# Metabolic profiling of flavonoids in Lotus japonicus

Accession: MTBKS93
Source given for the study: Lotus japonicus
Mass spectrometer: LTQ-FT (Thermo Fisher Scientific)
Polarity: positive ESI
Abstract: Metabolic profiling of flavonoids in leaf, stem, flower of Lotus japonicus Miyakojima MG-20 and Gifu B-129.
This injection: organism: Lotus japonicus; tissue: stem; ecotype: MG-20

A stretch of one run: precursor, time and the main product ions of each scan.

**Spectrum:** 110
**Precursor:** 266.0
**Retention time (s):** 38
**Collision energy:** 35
# mz  rel_int
249.1  100

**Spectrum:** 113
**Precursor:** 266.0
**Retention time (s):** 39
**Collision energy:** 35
# mz  rel_int
249.1  100

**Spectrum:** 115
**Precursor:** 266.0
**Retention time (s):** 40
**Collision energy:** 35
# mz  rel_int
249.0  100

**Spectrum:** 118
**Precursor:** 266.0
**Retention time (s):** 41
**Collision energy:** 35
# mz  rel_int
249.0  100

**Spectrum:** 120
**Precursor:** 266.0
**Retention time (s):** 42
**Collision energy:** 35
# mz  rel_int
249.1  100

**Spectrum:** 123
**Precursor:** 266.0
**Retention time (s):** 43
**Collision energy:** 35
# mz  rel_int
249.1  100

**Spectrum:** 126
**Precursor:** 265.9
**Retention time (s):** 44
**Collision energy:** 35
# mz  rel_int
249.2  100

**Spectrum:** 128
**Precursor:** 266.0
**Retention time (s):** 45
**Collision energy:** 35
# mz  rel_int
249.1  100

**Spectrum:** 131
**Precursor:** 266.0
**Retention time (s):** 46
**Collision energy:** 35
# mz  rel_int
249.1  100

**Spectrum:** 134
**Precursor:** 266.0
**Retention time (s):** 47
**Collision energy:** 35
# mz  rel_int
249.0  100

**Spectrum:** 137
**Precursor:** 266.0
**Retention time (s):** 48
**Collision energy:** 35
# mz  rel_int
249.1  100

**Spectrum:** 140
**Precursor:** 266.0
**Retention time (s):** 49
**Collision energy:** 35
# mz  rel_int
249.0  100

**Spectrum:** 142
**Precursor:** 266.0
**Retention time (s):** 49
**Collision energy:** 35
# mz  rel_int
249.1  100

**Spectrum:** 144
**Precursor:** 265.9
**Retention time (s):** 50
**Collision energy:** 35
# mz  rel_int
249.0  100

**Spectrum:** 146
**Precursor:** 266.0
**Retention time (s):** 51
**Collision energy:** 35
# mz  rel_int
249.1  100

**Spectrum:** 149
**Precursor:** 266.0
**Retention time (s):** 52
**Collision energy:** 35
# mz  rel_int
249.1  100

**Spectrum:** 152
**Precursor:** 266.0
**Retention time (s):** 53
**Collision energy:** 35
# mz  rel_int
249.0  100

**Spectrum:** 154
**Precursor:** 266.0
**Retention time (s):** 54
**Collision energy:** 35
# mz  rel_int
249.0  100

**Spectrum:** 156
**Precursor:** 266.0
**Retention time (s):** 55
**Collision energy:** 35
# mz  rel_int
249.2  100

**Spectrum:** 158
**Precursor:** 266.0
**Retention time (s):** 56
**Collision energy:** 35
# mz  rel_int
249.1  100

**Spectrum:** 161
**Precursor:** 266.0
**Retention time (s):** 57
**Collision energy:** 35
# mz  rel_int
249.0  100

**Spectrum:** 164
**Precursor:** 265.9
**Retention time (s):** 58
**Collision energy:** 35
# mz  rel_int
249.1  100

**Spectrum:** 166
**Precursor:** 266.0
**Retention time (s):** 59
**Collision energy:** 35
# mz  rel_int
249.1  100

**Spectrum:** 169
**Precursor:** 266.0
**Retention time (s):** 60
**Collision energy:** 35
# mz  rel_int
249.1  100

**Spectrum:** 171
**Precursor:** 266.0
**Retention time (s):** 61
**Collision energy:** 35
# mz  rel_int
249.1  100

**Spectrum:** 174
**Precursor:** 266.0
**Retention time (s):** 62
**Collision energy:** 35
# mz  rel_int
249.1  100

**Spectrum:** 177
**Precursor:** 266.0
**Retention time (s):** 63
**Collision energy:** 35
# mz  rel_int
249.0  100

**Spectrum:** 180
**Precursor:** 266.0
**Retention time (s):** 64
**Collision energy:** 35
# mz  rel_int
249.0  100

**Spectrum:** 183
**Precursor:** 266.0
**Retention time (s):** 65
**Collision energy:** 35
# mz  rel_int
249.1  100

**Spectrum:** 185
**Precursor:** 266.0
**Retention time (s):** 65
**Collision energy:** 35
# mz  rel_int
249.1  100

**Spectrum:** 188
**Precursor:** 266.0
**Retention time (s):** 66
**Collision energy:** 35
# mz  rel_int
249.0  100

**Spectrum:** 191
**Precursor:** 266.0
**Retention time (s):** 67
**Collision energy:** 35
# mz  rel_int
249.0  100

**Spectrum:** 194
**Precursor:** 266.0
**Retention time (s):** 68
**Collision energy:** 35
# mz  rel_int
249.1  100

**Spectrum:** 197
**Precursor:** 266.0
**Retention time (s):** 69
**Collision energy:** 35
# mz  rel_int
249.1  100

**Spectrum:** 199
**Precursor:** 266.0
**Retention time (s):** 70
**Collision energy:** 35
# mz  rel_int
249.0  100

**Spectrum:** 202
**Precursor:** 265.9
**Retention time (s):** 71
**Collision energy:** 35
# mz  rel_int
249.1  100

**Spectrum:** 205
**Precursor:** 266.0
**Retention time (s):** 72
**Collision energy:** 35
# mz  rel_int
249.1  100

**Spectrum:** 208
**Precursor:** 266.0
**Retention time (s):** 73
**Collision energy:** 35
# mz  rel_int
249.0  100

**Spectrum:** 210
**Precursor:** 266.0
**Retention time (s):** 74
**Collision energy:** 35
# mz  rel_int
249.0  100

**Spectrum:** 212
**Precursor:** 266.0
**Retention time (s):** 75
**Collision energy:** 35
# mz  rel_int
249.1  100

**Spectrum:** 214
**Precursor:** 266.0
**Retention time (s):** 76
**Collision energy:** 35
# mz  rel_int
249.1  100

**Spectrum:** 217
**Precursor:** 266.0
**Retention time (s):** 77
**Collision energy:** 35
# mz  rel_int
249.1  100

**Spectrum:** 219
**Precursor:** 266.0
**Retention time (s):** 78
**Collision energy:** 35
# mz  rel_int
249.0  100

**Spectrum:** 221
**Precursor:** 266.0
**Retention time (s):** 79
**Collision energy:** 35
# mz  rel_int
249.0  100

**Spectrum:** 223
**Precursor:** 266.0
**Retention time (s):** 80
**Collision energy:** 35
# mz  rel_int
249.0  100

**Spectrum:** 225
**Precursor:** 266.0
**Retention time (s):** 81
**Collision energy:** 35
# mz  rel_int
249.2  100

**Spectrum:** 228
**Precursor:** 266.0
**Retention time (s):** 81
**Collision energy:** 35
# mz  rel_int
249.1  100

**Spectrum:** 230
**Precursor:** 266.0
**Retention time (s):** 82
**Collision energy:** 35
# mz  rel_int
249.1  100

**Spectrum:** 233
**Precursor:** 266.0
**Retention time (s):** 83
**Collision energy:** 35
# mz  rel_int
249.0  100

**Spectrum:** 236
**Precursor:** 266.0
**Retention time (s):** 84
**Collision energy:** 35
# mz  rel_int
249.1  100

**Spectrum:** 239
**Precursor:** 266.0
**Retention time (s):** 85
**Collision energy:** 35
# mz  rel_int
249.1  100

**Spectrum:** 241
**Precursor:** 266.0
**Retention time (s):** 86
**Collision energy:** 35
# mz  rel_int
249.1  100

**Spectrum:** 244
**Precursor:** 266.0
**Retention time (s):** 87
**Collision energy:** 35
# mz  rel_int
249.1  100

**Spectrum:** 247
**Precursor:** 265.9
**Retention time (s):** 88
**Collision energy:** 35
# mz  rel_int
249.0  100

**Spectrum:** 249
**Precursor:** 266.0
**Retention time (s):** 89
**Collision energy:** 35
# mz  rel_int
249.0  100

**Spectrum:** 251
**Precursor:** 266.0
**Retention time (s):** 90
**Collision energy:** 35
# mz  rel_int
249.1  100

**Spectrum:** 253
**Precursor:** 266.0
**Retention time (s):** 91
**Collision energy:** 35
# mz  rel_int
249.0  100

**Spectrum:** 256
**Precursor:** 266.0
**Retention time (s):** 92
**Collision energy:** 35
# mz  rel_int
249.0  100

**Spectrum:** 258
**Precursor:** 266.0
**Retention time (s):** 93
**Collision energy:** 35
# mz  rel_int
249.0  100

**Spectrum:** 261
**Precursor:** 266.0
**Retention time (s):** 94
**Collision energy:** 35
# mz  rel_int
249.2  100
